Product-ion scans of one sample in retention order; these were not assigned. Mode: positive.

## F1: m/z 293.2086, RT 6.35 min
{293.2115, 100}
{277.2165, 98}
{193.1600, 49}
{291.1953, 35}
{123.1130, 32}
{264.2681, 28}
{133.0967, 28}
{99.0539, 27}
{268.0722, 26}
{197.1625, 25}
{124.0909, 23}
{276.2229, 23}
{281.2494, 23}
{242.1571, 22}
{231.1816, 21}
{249.1546, 15}
{96.0848, 13}
{259.2370, 13}
{241.1932, 12}
{269.0774, 9}

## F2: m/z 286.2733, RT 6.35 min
{109.1048, 100}
{95.0847, 89}
{171.1216, 82}
{145.1059, 69}
{201.1751, 63}
{284.3027, 58}
{107.0873, 56}
{111.1182, 54}
{142.0766, 52}
{189.1659, 48}
{221.1934, 46}
{249.2273, 46}
{179.0717, 45}
{137.1376, 43}
{266.2595, 41}
{268.2356, 37}
{250.2191, 36}
{251.2410, 36}
{103.0360, 35}
{267.2122, 35}
{125.0929, 32}
{209.1887, 32}
{269.2442, 31}
{268.1601, 30}
{129.0689, 27}
{243.2496, 26}
{124.1193, 25}
{268.1978, 25}
{239.2405, 25}
{252.1734, 25}
{270.2491, 22}
{268.2605, 22}
{138.1405, 16}
{233.2377, 13}

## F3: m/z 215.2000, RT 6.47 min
{215.1974, 100}
{83.0494, 20}
{180.1872, 16}
{109.1016, 15}
{81.0685, 14}
{175.0770, 14}
{117.0821, 13}
{95.0821, 10}

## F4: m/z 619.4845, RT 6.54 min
{319.2234, 100}
{321.2387, 69}
{320.2278, 20}
{322.2511, 13}
{317.2129, 4}
{325.2388, 3}
{333.2434, 3}
{323.2495, 3}
{581.3571, 3}
{253.2208, 2}

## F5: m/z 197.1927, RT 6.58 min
{109.1016, 100}
{123.1194, 47}
{95.0872, 42}
{179.1790, 35}
{195.0746, 18}
{97.0992, 16}
{113.0990, 16}
{181.1593, 10}
{124.1216, 8}

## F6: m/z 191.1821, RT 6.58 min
{191.1824, 100}
{135.1217, 23}
{107.0877, 9}
{121.1024, 8}
{109.1000, 5}
{186.9631, 5}
{105.9605, 4}
{149.1353, 4}
{95.0794, 4}

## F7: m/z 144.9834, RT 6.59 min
{121.9641, 100}
{144.9806, 92}
{103.9596, 11}
{122.9683, 8}
{131.9665, 7}
{99.0466, 3}
{123.9579, 3}
{123.9781, 3}
{105.9470, 2}

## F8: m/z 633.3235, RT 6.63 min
{513.3611, 100}
{553.4052, 98}
{321.2280, 91}
{337.0876, 74}
{239.0858, 68}
{514.4045, 59}
{365.1336, 58}
{363.2384, 54}
{134.0903, 52}
{465.3071, 46}
{349.2218, 45}
{177.1126, 45}
{554.4157, 43}
{514.3638, 42}
{293.2003, 41}
{319.2211, 41}
{334.2623, 41}
{345.2362, 41}
{332.2614, 40}
{285.1720, 38}
{257.0666, 37}
{317.2932, 37}
{319.1855, 37}
{320.2230, 37}
{334.8047, 37}
{553.3401, 37}
{321.1393, 35}
{555.4412, 35}
{306.2102, 34}
{331.1795, 34}
{206.0985, 33}
{243.1100, 32}
{305.1980, 32}
{321.1868, 32}
{281.1162, 30}
{343.1453, 30}

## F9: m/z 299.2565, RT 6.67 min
{297.2365, 100}
{109.0969, 92}
{281.2367, 77}
{181.1562, 64}
{97.0974, 58}
{240.2310, 53}
{235.2075, 50}
{283.2268, 48}
{111.0806, 48}
{245.2282, 44}
{263.2378, 43}
{199.1728, 43}
{170.1674, 40}
{282.2364, 39}
{283.2611, 38}
{253.2542, 35}
{95.0850, 35}
{257.2493, 35}
{217.2042, 34}
{149.1342, 34}
{107.0905, 33}
{264.7731, 29}
{250.2251, 28}
{163.1442, 26}
{218.1934, 26}
{267.1806, 26}
{169.1495, 26}
{261.2198, 26}
{110.1023, 25}
{279.2354, 25}
{82.0725, 24}
{185.1539, 24}
{207.1655, 24}
{238.2198, 24}
{121.0906, 23}
{125.1299, 23}

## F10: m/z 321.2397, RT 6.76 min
{319.2328, 100}
{145.0833, 78}
{319.1998, 68}
{305.2711, 65}
{319.1412, 45}
{210.1536, 42}
{305.2261, 42}
{201.1619, 39}
{319.2676, 39}
{303.2320, 38}
{171.0592, 37}
{243.2314, 37}
{267.2441, 37}
{237.1378, 34}
{259.2338, 26}
{319.6901, 24}
{133.0939, 19}
{111.1188, 13}
{319.3431, 8}

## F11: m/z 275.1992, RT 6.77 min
{275.2013, 100}
{95.0813, 11}
{94.0640, 8}
{235.2037, 7}

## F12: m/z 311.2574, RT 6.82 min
{135.1062, 100}
{137.1258, 90}
{163.1382, 83}
{309.2268, 79}
{219.2071, 74}
{247.2182, 73}
{147.1059, 67}
{121.0924, 66}
{253.1288, 60}
{294.2521, 56}
{181.1166, 55}
{126.0847, 53}
{185.1390, 52}
{95.0783, 51}
{227.1886, 51}
{180.9699, 49}
{97.0857, 48}
{237.2074, 48}
{83.0888, 47}
{219.2492, 47}
{291.2333, 47}
{109.1011, 46}
{309.2005, 45}
{293.2437, 44}
{97.1048, 44}
{199.0908, 44}
{246.1782, 44}
{166.1394, 43}
{255.1202, 43}
{105.0779, 42}
{169.1490, 42}
{245.2369, 42}
{135.1275, 41}
{170.1814, 40}
{127.0978, 40}
{263.2383, 40}

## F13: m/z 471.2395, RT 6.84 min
{391.3341, 100}
{392.3441, 22}
{195.1217, 20}
{133.0866, 8}
{177.1129, 6}
{393.3372, 5}
{285.2739, 4}
{89.0586, 4}
{127.1545, 3}
{115.0749, 2}
{151.0911, 2}
{135.1196, 2}
{178.1107, 2}
{219.1908, 2}
{407.3222, 2}

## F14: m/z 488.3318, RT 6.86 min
{391.3386, 100}
{392.3412, 31}
{195.1167, 23}
{408.3698, 22}
{133.0775, 15}
{89.0557, 8}
{177.1122, 8}
{97.1070, 8}
{425.1737, 7}
{393.3687, 5}
{207.1512, 5}
{261.1871, 4}
{415.2414, 4}
{301.1892, 4}
{190.1145, 4}
{185.1296, 4}
{427.3003, 4}
{191.1428, 4}
{409.3647, 4}
{326.2246, 4}
{166.0986, 4}
{196.1030, 4}
{88.9292, 3}
{438.3206, 3}
{452.3381, 3}
{406.3197, 3}
{470.3326, 3}
{463.2442, 3}
{123.1226, 3}
{413.3037, 3}
{316.2941, 3}
{345.2045, 3}
{97.0574, 3}
{215.1640, 3}
{327.2208, 3}
{425.1250, 3}

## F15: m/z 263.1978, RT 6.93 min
{263.1947, 100}
{149.1313, 15}
{222.0755, 11}
{107.0882, 10}
{203.0232, 10}
{139.1123, 9}
{95.0760, 8}

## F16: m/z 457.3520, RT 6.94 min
{457.3529, 100}
{455.3145, 23}
{97.0992, 3}
{135.1250, 2}
{95.0861, 2}
{399.3126, 2}
{307.2820, 2}
{235.2050, 2}
{222.0934, 2}
{205.1988, 2}
{409.2035, 2}
{153.1357, 1}
{127.1095, 1}
{285.2437, 1}
{132.1042, 1}
{247.2338, 1}
{317.0316, 1}
{455.3815, 1}
{366.2820, 1}
{117.0863, 1}
{109.1072, 1}
{137.1348, 1}
{193.1837, 1}
{258.1476, 1}
{313.2800, 1}
{437.3351, 1}
{209.1174, 1}
{381.2543, 1}
{425.2500, 1}
{437.2436, 1}
{195.1339, 1}
{210.1942, 1}
{245.1409, 1}
{301.2457, 1}
{337.2707, 1}
{235.1728, 1}

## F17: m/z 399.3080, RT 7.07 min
{397.2986, 100}
{397.2572, 87}
{161.1214, 42}
{105.0592, 39}
{169.1384, 38}
{107.0658, 35}
{296.2816, 33}
{177.1019, 30}
{326.2008, 30}
{343.1220, 28}
{363.1710, 28}
{225.2272, 27}
{251.1697, 25}
{217.1458, 24}
{317.3333, 24}
{331.3182, 24}
{174.1224, 23}
{285.2486, 23}
{309.2602, 23}
{108.0775, 22}
{187.0783, 21}
{186.0687, 20}
{341.2141, 20}
{297.3070, 18}

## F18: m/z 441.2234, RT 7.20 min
{441.2246, 100}
{151.0950, 5}
{142.9352, 5}
{361.2682, 4}
{439.3433, 3}
{133.0822, 3}
{361.3575, 2}
{124.0836, 2}
{322.1205, 2}
{438.2826, 2}
{107.0810, 2}
{175.1446, 2}
{296.2870, 2}
{425.3275, 2}
{177.1128, 2}
{219.1346, 2}
{115.0750, 2}
{439.3121, 2}
{170.1134, 2}
{185.1260, 2}
{215.1784, 2}
{187.0938, 2}
{228.1806, 2}
{209.0765, 2}
{407.3201, 1}
{127.0756, 1}
{259.0285, 1}
{423.3107, 1}
{438.3436, 1}
{271.1469, 1}
{366.1681, 1}
{215.1387, 1}
{188.1370, 1}
{147.1158, 1}
{293.1829, 1}
{438.1757, 1}

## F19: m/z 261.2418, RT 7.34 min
{243.2481, 100}
{245.2337, 77}
{245.2172, 70}
{243.1984, 59}
{177.1987, 52}
{123.1194, 49}
{123.0729, 46}
{244.2406, 45}
{123.1346, 44}
{93.0552, 36}
{109.0412, 36}
{161.1378, 34}
{163.1460, 33}
{125.1062, 30}
{245.1722, 30}
{244.1936, 27}
{225.1811, 25}
{105.0728, 23}
{219.0911, 15}
{147.0755, 12}
{125.0517, 11}
{243.1779, 10}
{165.1690, 9}
{245.2729, 7}

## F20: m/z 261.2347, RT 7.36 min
{245.2268, 100}
{243.2383, 62}
{185.0639, 49}
{91.0592, 36}
{245.0919, 34}
{107.0820, 31}
{111.0760, 29}
{141.1331, 27}
{161.1387, 24}
{135.1193, 23}
{147.1185, 23}
{177.1693, 22}
{179.1791, 21}
{95.0733, 19}
{203.1718, 19}
{217.1913, 16}
{244.2313, 16}
{105.0681, 6}

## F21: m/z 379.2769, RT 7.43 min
{379.2735, 100}
{377.3136, 18}
{279.2252, 14}
{101.0633, 14}
{293.2612, 13}
{337.2536, 12}
{105.0393, 11}
{338.1697, 11}
{121.0941, 10}
{133.0850, 10}
{284.0436, 10}
{377.1771, 10}
{321.2751, 9}
{275.1641, 9}
{81.0647, 9}
{97.0642, 9}
{321.2225, 9}
{177.1708, 8}
{269.0964, 7}
{179.0824, 7}
{185.1209, 7}
{149.1304, 7}
{191.1059, 6}
{219.0089, 6}
{359.2570, 5}
{240.7324, 3}
{333.3937, 2}

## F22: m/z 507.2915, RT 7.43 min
{427.3214, 100}
{428.3232, 24}
{427.1978, 18}
{427.2360, 14}
{429.3193, 8}
{505.3345, 8}
{255.1758, 6}
{228.0685, 4}
{131.0829, 4}
{261.1805, 4}
{169.2159, 4}
{217.1437, 4}
{125.0597, 4}
{125.0845, 4}
{239.2348, 3}
{443.2969, 3}
{109.0938, 3}
{501.3173, 3}
{355.1479, 3}
{428.1891, 3}
{322.2679, 3}
{241.2054, 3}
{379.2469, 3}
{85.0650, 3}
{215.0768, 2}
{222.1700, 2}
{309.2086, 2}
{209.1081, 2}
{257.9309, 2}
{285.1500, 2}
{303.2807, 2}
{505.3976, 2}
{431.1767, 2}
{445.1808, 2}
{281.1284, 2}
{286.1620, 2}

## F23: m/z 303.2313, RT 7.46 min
{107.0736, 100}
{189.1129, 15}
{93.0623, 14}
{97.1007, 14}
{108.0757, 14}
{285.1745, 14}
{89.0557, 14}
{239.0819, 13}
{205.1786, 12}
{198.1241, 11}
{175.1531, 10}
{111.1073, 9}
{275.1326, 9}
{179.1122, 9}
{242.2383, 9}
{237.2150, 8}
{250.1968, 7}
{159.1185, 3}

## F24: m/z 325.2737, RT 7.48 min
{279.2196, 100}
{279.2393, 98}
{123.1140, 42}
{280.2057, 27}
{278.2233, 21}
{95.0901, 20}
{181.1473, 20}
{261.2080, 17}
{237.2358, 16}
{192.1830, 15}
{137.1260, 14}
{145.0978, 14}
{277.2169, 14}
{167.1316, 14}
{139.1528, 13}
{169.1030, 13}
{267.2473, 13}
{160.1271, 13}
{198.1462, 13}
{127.1169, 12}
{237.2122, 12}
{323.2737, 12}
{265.2044, 12}
{135.1298, 12}
{197.1181, 12}
{153.1571, 12}
{219.2137, 12}
{149.1441, 11}
{169.1464, 11}
{261.2313, 11}
{217.1364, 11}
{197.2427, 11}
{207.1087, 11}
{292.1287, 11}
{187.1495, 10}
{307.2747, 10}

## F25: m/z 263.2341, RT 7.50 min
{245.2293, 100}
{165.1590, 33}
{91.0513, 25}
{133.1039, 25}
{175.1466, 22}
{136.1201, 13}
{135.1180, 12}
{151.1388, 12}
{233.1982, 11}
{89.0567, 11}
{111.0812, 11}
{223.9198, 11}
{95.0906, 10}
{205.0824, 10}
{122.1017, 10}
{141.1306, 10}
{180.1846, 9}
{123.0845, 8}
{179.1797, 8}
{149.1356, 7}
{163.1446, 7}
{247.1920, 7}
{246.2323, 6}
{121.1044, 5}

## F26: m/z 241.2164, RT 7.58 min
{241.2129, 100}
{209.1864, 79}
{191.1773, 63}
{210.1904, 12}
{192.1828, 11}
{95.0852, 11}
{109.0999, 8}
{135.1153, 8}
{137.1317, 6}
{139.1110, 6}
{97.0633, 6}
{97.0995, 5}
{107.0847, 5}
{125.1289, 4}
{110.1046, 4}
{123.1128, 3}
{153.1232, 3}
{121.0987, 3}
{149.1341, 3}
{115.0756, 2}
{185.1608, 2}
{167.1437, 2}
{112.1194, 2}
{199.1721, 2}
{211.1888, 2}
{129.0896, 2}
{113.0970, 2}
{177.1737, 2}
{171.1332, 2}
{96.0933, 2}
{157.1220, 2}
{93.0725, 2}
{98.0632, 2}
{143.1004, 2}

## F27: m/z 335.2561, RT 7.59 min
{335.2537, 100}
{333.2358, 12}
{85.0940, 7}
{149.1095, 7}
{316.2660, 6}
{199.1797, 6}
{271.2218, 6}
{229.2024, 6}
{177.0754, 6}
{203.1699, 6}
{135.1215, 5}
{291.2454, 5}
{131.0774, 5}
{246.2480, 4}
{165.1572, 4}
{189.1452, 4}
{333.2935, 4}
{291.2747, 4}
{161.1401, 4}
{223.1741, 3}
{291.2115, 3}
{330.1645, 3}
{292.1007, 3}
{305.2201, 3}
{159.2007, 2}

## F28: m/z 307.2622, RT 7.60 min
{209.1562, 100}
{165.1721, 94}
{291.1973, 87}
{175.1432, 81}
{234.9966, 81}
{289.2422, 80}
{95.1017, 78}
{245.2316, 74}
{263.2539, 70}
{97.1020, 67}
{245.2088, 65}
{177.1668, 65}
{271.2434, 64}
{263.2330, 63}
{139.0615, 60}
{163.1129, 56}
{163.1472, 47}
{264.1998, 47}
{205.1676, 47}
{96.0808, 46}
{165.1202, 46}
{125.1329, 44}
{164.1299, 44}
{193.1757, 44}
{271.2078, 44}
{305.1437, 43}
{81.0721, 42}
{151.1105, 42}
{271.2653, 41}
{223.1782, 40}
{181.1798, 39}
{223.2031, 38}
{143.0999, 36}
{131.0936, 35}
{149.0979, 35}
{207.1711, 35}

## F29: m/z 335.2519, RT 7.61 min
{335.2556, 100}
{333.2503, 10}
{89.0580, 8}
{133.1131, 8}
{333.2813, 8}
{291.1884, 7}
{121.1050, 7}
{289.2315, 6}
{249.1138, 6}
{165.1342, 5}
{264.2334, 5}
{277.2101, 5}
{205.1273, 5}
{277.1143, 4}
{319.1229, 4}
{233.0204, 4}
{229.1966, 3}
{333.0492, 3}
{111.1222, 3}
{305.2469, 3}

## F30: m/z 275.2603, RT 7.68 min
{257.2641, 100}
{258.2612, 41}
{109.1129, 36}
{101.0664, 28}
{167.1534, 27}
{193.2048, 26}
{133.0870, 26}
{219.2591, 20}
{259.2680, 20}
{187.1935, 16}
{238.1420, 10}

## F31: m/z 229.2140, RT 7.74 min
{107.0842, 100}
{201.1786, 97}
{203.0794, 15}

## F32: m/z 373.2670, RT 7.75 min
{371.2401, 100}
{186.1400, 71}
{130.0604, 69}
{147.0893, 68}
{355.0775, 68}
{201.1545, 60}
{337.2283, 59}
{87.0438, 57}
{183.1134, 56}
{351.1944, 56}
{239.1526, 55}
{355.3292, 52}
{205.1988, 49}
{371.1536, 48}
{357.2871, 47}
{193.1104, 43}
{371.2862, 38}
{245.2181, 34}
{268.3016, 32}
{333.2708, 32}
{281.2510, 28}
{179.1465, 26}
{286.0096, 19}

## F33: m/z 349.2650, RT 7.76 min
{347.2568, 100}
{305.2484, 79}
{95.0913, 46}
{347.1913, 33}
{233.2026, 31}
{181.1304, 27}
{287.2350, 26}
{307.2876, 26}
{99.0831, 25}
{107.0939, 25}
{105.0660, 25}
{333.3286, 23}
{239.2505, 22}
{289.0493, 22}
{205.2039, 22}
{177.1179, 20}
{227.1696, 20}
{304.2555, 20}
{199.1434, 19}
{332.2299, 18}
{333.2869, 18}
{218.1759, 16}
{153.1091, 15}
{231.1540, 15}
{149.1354, 15}
{247.1642, 15}
{269.2121, 15}
{193.1644, 14}
{273.2765, 14}
{241.2119, 13}
{306.2670, 13}
{308.0380, 13}
{309.2434, 9}
{331.3593, 8}

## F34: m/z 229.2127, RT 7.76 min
{211.1400, 100}
{208.0012, 97}
{107.0868, 93}
{124.1216, 93}
{117.0953, 80}
{149.0950, 77}

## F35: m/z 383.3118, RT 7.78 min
{383.3110, 100}
{381.2955, 40}
{338.3438, 5}
{300.1924, 2}
{339.3492, 2}
{214.1658, 1}
{367.3303, 1}
{358.1886, 1}
{359.1949, 1}
{181.1932, 1}
{360.1963, 1}
{215.1758, 1}
{93.0644, 1}
{132.0998, 1}
{176.1587, 1}
{272.1676, 1}
{246.0831, 1}
{125.1314, 1}

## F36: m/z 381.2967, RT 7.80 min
{381.2970, 100}
{379.2831, 13}
{161.1380, 6}
{365.3116, 6}
{357.1804, 6}
{303.2936, 5}
{359.1829, 5}
{281.1448, 5}
{352.3234, 4}
{116.0647, 4}
{191.1824, 4}
{179.1795, 4}
{124.0860, 4}
{291.2740, 3}
{282.1180, 3}
{133.0945, 3}
{183.1247, 3}
{189.0152, 3}
{314.2385, 3}
{340.1605, 3}
{207.0972, 3}
{141.1273, 3}
{338.3514, 3}
{368.0852, 3}
{379.2478, 3}
{223.0892, 3}
{77.0345, 3}
{203.0226, 2}
{213.1842, 2}
{361.3142, 2}
{205.1834, 2}
{358.1903, 2}
{359.2082, 2}
{223.2095, 2}
{337.1652, 2}
{297.1165, 2}

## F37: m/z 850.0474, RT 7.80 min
{807.9915, 100}
{850.0406, 36}
{809.0060, 19}
{675.9727, 10}
{563.9647, 6}
{655.9672, 5}
{543.9470, 4}
{359.9450, 4}
{246.9175, 3}
{245.9426, 3}
{451.9472, 3}
{676.9726, 3}
{810.0253, 3}
{411.9356, 3}
{564.9604, 3}
{847.5837, 3}
{431.9499, 3}
{441.9938, 3}

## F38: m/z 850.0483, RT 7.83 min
{808.0011, 100}
{850.0485, 37}
{809.0049, 25}
{499.2717, 17}
{675.9740, 15}
{465.3235, 10}
{847.5516, 7}
{543.9540, 6}
{437.1870, 6}
{318.1805, 6}
{370.9777, 6}
{349.1772, 5}
{431.9517, 5}
{619.3478, 5}
{256.9579, 5}
{439.3387, 5}
{676.9968, 5}
{847.5976, 5}
{377.2141, 5}
{151.1465, 5}
{492.3544, 5}
{669.3535, 5}
{810.0062, 5}
{302.9239, 5}
{543.2108, 5}
{407.3246, 4}
{831.5496, 4}
{848.4860, 4}
{225.9265, 4}
{229.1978, 4}
{379.3540, 4}
{432.3231, 4}
{467.3563, 4}
{348.9738, 4}
{411.9529, 4}
{490.3463, 4}

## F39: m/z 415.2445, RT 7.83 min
{415.2408, 100}
{309.2814, 19}
{306.2890, 16}
{167.0256, 15}
{413.2915, 15}
{145.0970, 14}
{291.1864, 14}
{235.0830, 14}
{293.1505, 14}
{133.0890, 13}
{144.9837, 13}
{234.1325, 13}
{343.2234, 12}
{133.0519, 12}
{121.1014, 11}
{373.0765, 11}
{221.1287, 10}
{412.4679, 10}
{259.1502, 10}
{189.0203, 10}
{361.3089, 9}
{269.2215, 9}
{399.3602, 9}
{358.1373, 8}
{282.1479, 8}
{257.1879, 8}
{374.1729, 8}
{310.2728, 7}
{331.1654, 7}
{356.2644, 7}
{151.1507, 5}
{399.3232, 4}

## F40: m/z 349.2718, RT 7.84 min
{349.2697, 100}
{347.2635, 3}
{347.1831, 3}
{305.2446, 2}
{186.1222, 2}
{113.0952, 2}
{210.1074, 1}
{332.1642, 1}
{127.1435, 1}
{252.1078, 1}
{251.1376, 1}
{181.0790, 1}
{248.0925, 1}
{290.1570, 1}
{165.1250, 1}
{333.2980, 1}
{235.0356, 1}
{235.1719, 1}
{329.0676, 1}

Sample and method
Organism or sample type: Homo sapiens
Acquired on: maXis
Preparation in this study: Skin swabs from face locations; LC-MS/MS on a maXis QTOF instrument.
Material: facial skin swab
Treatment: Colgate facial cleanser
Time: day 14, 88 hours after use
Title: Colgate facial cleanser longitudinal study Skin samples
